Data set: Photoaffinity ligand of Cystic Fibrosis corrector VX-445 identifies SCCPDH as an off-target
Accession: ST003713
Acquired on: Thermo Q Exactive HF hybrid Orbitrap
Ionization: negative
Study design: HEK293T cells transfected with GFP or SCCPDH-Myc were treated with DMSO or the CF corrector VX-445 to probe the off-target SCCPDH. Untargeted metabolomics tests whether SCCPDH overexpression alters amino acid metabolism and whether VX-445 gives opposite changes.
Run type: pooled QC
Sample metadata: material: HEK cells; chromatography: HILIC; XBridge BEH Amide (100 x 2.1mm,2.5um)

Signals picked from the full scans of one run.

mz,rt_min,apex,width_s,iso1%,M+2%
700.530,1.68,2.5e4,8,-,-
790.598,1.69,2.5e4,16,-,-
417.017,1.69,2.4e4,32,-,-
245.103,1.69,1.6e5,6,16,-
805.581,1.69,8.0e4,9,-,-
742.541,1.69,6.1e4,6,-,-
830.594,1.69,5.4e4,11,55,-
547.021,1.69,2.9e4,15,-,-
120.045,1.69,2.5e4,4,-,-
243.078,1.69,3.9e4,9,-,-
164.035,1.70,7.1e4,6,-,-
716.525,1.70,5.7e4,6,44,-
106.040,1.70,1.7e5,1,-,-
308.998,1.70,5.5e4,32,-,-
387.026,1.70,4.1e4,27,-,-
337.029,1.70,3.7e4,27,-,-
165.055,1.70,3.0e4,5,-,-
71.014,1.71,5.2e4,4,-,-
212.997,1.71,2.8e4,3,-,-
185.962,1.71,2.7e4,4,-,-
73.029,1.72,9.1e4,4,-,-
172.097,1.72,3.3e4,4,-,-
241.010,1.72,5.8e4,19,-,-
215.092,1.73,4.0e4,6,-,-
219.087,1.73,3.5e4,6,-,-
95.025,1.73,2.7e4,11,-,-
203.092,1.73,3.2e4,5,-,-
106.040,1.74,9.3e4,2,-,-
259.001,1.74,7.1e4,21,-,-
371.014,1.74,3.1e4,27,-,-
231.081,1.74,4.8e4,4,-,-
125.060,1.74,3.4e4,3,-,-
243.087,1.74,3.4e4,5,-,-
744.557,1.74,2.8e4,8,-,-
469.029,1.75,3.3e4,35,-,-
136.862,1.75,3.0e4,4,-,-
245.083,1.75,2.7e4,5,-,-
129.018,1.75,1.0e5,6,-,-
146.057,1.75,7.5e4,6,-,-
199.006,1.75,4.5e4,4,-,-
305.023,1.75,3.6e4,19,-,-
186.998,1.75,3.6e4,19,-,-
200.998,1.75,3.2e4,25,-,-
403.021,1.75,2.8e4,13,-,-
274.996,1.75,2.5e4,31,-,-
87.045,1.76,5.4e4,5,-,-
145.051,1.76,5.2e4,5,-,-
231.087,1.76,3.9e4,5,-,-
323.107,1.76,2.8e4,4,-,-
475.021,1.76,2.6e4,15,-,-
369.035,1.76,2.6e4,18,-,-
187.061,1.76,1.3e5,7,11,-
170.987,1.76,5.8e4,49,-,-
226.994,1.76,5.3e4,25,-,-
152.996,1.76,4.2e4,39,-,-
333.018,1.76,3.8e4,19,-,-
136.862,1.76,3.4e4,4,-,-
286.996,1.76,3.3e4,9,-,-
197.093,1.76,3.2e4,4,-,-
248.095,1.76,2.9e4,4,-,-
335.013,1.76,2.8e4,14,-,-
302.991,1.76,2.6e4,9,-,-
83.025,1.76,1.8e5,5,-,-
281.070,1.76,9.3e4,5,-,-
187.941,1.76,8.5e4,10,-,-
317.007,1.76,5.9e4,7,-,-
232.931,1.76,4.5e4,7,-,-
368.999,1.76,4.1e4,27,-,-
782.639,1.76,3.7e4,4,45,-
451.002,1.76,3.4e4,15,-,-
292.102,1.76,2.8e4,4,-,-
553.213,1.77,8.1e4,3,-,-
506.289,1.77,7.4e4,4,-,-
202.087,1.77,7.2e4,4,-,-
285.000,1.77,5.1e4,8,-,-
495.028,1.77,3.2e4,8,-,-
303.984,1.77,3.2e4,3,-,-
220.987,1.77,2.7e4,5,-,-
201.103,1.77,2.7e4,4,-,-
531.010,1.77,2.6e4,9,-,-
490.188,1.77,2.1e5,3,-,-
171.011,1.77,9.6e4,3,-,-
115.003,1.77,8.9e4,8,-,-
503.194,1.77,7.0e4,4,34,-
308.116,1.77,5.1e4,5,-,-
432.027,1.77,3.7e4,5,-,-
748.570,1.77,3.4e4,4,-,-
514.180,1.77,2.8e4,5,-,-
254.990,1.77,2.6e4,10,-,-
302.985,1.78,9.9e4,4,-,-
345.018,1.78,8.0e4,5,-,-
180.033,1.78,4.3e4,4,-,-
99.045,1.78,3.8e4,5,-,-
567.097,1.78,3.3e4,4,-,-
273.098,1.78,3.1e4,7,-,-
577.032,1.78,2.6e4,15,-,-
116.928,1.78,1.8e5,3,-,-
308.089,1.78,4.0e4,5,-,-
447.027,1.78,3.8e4,25,-,-
528.273,1.78,3.5e4,2,-,-
124.991,1.78,3.5e4,6,-,-
229.071,1.78,3.3e4,6,-,-
331.022,1.78,3.3e4,7,-,-
211.105,1.78,3.1e4,4,-,-
343.070,1.78,2.8e4,4,-,-
363.028,1.78,2.6e4,7,-,-
224.995,1.78,2.6e4,10,-,-
759.278,1.78,2.4e4,4,-,-
202.108,1.79,2.5e5,1,-,-
247.097,1.79,7.3e4,4,-,-
747.567,1.79,7.0e4,5,-,-
299.016,1.79,3.5e4,17,-,-
526.165,1.79,3.4e4,4,-,-
356.972,1.79,3.1e4,5,-,-
96.960,1.79,2.7e4,6,-,-
461.006,1.79,2.6e4,7,-,-
391.023,1.79,2.4e4,6,-,-
347.018,1.79,2.4e4,3,-,-
513.176,1.79,9.4e4,5,-,-
313.081,1.79,7.6e4,7,-,-
226.987,1.79,6.9e4,7,-,-
267.075,1.79,4.3e4,6,-,-
283.067,1.79,3.6e4,5,-,-
154.992,1.79,3.4e4,20,-,-
791.216,1.80,3.5e4,3,42,-
385.010,1.80,3.3e4,8,-,-
82.954,1.80,7.4e4,6,-,-
153.981,1.80,3.4e4,6,-,-
84.951,1.80,3.5e4,6,-,-
280.974,1.80,3.4e4,5,-,-
415.100,1.80,2.5e4,5,-,-
116.928,1.81,1.6e5,5,-,-
438.167,1.81,6.2e4,3,21,-
267.010,1.81,5.7e4,8,-,-
252.994,1.81,3.8e4,6,-,-
320.998,1.81,3.5e4,14,-,-
235.003,1.81,3.0e4,9,-,-
118.058,1.81,2.6e4,7,-,-
440.998,1.81,2.5e4,17,-,-
74.025,1.82,2.5e4,4,-,-
204.981,1.83,3.1e4,8,-,-
353.049,1.83,2.4e5,12,-,-
375.156,1.83,3.6e4,6,-,-
189.076,1.85,2.7e4,4,-,-
354.052,1.85,4.9e4,11,-,-
160.841,1.85,4.9e4,3,-,-
162.838,1.85,4.5e4,3,-,-
170.045,1.85,2.9e4,4,-,-
168.999,1.86,1.2e5,14,-,-
144.066,1.86,5.4e4,4,-,-
342.088,1.87,4.1e4,10,-,-
106.040,1.87,1.4e5,1,-,-
215.004,1.87,9.3e4,13,-,-
189.858,1.88,6.6e4,2,-,-
150.988,1.88,4.9e4,13,-,-
143.864,1.88,2.6e4,2,-,-
187.860,1.88,9.4e4,2,-,-
173.045,1.88,4.2e4,4,-,-
195.810,1.88,3.9e4,3,-,-
141.867,1.88,3.5e4,2,-,-
199.804,1.88,3.5e4,3,-,-
197.807,1.89,6.7e4,3,-,-
136.862,1.90,4.4e4,12,-,-
195.905,1.90,2.4e5,1,-,-
245.902,1.90,4.0e4,2,-,-
201.996,1.91,4.8e4,6,-,-
236.093,1.92,9.3e4,7,-,-
308.089,1.92,2.5e4,7,-,-
106.040,1.92,2.3e5,2,-,-
257.028,1.92,2.6e4,3,-,-
158.082,1.93,1.1e5,5,-,-
243.905,1.93,2.9e4,1,-,-
248.080,1.93,2.6e4,14,-,-
146.987,1.93,4.8e4,29,-,-
195.953,1.93,3.7e4,9,-,-
545.025,1.93,2.6e4,20,-,-
298.930,1.94,5.3e4,7,-,-
417.000,1.94,3.0e4,9,-,-
384.994,1.94,2.6e4,7,-,-
110.975,1.94,2.4e5,2,-,-
99.009,1.94,1.6e5,4,-,-
171.066,1.94,1.5e5,4,9,-
127.076,1.94,4.8e4,4,-,-
497.167,1.94,4.5e4,24,-,-
103.920,1.94,1.9e5,3,-,-
178.050,1.94,7.3e4,5,-,-
165.019,1.94,5.0e4,2,-,-
247.898,1.94,4.4e4,9,-,-
301.012,1.94,2.8e4,24,-,-
185.006,1.94,2.5e4,4,-,-
216.944,1.95,6.4e4,6,-,-
238.994,1.95,2.7e4,10,-,-
212.998,1.95,2.6e4,3,-,-
161.913,1.96,1.0e5,9,-,-
242.899,1.96,9.1e4,10,-,-
233.934,1.96,6.9e4,6,-,-
115.920,1.96,3.9e4,13,-,-
243.892,1.96,3.5e4,2,-,-
248.893,1.96,4.6e4,8,-,-
165.019,1.97,9.0e4,3,-,-
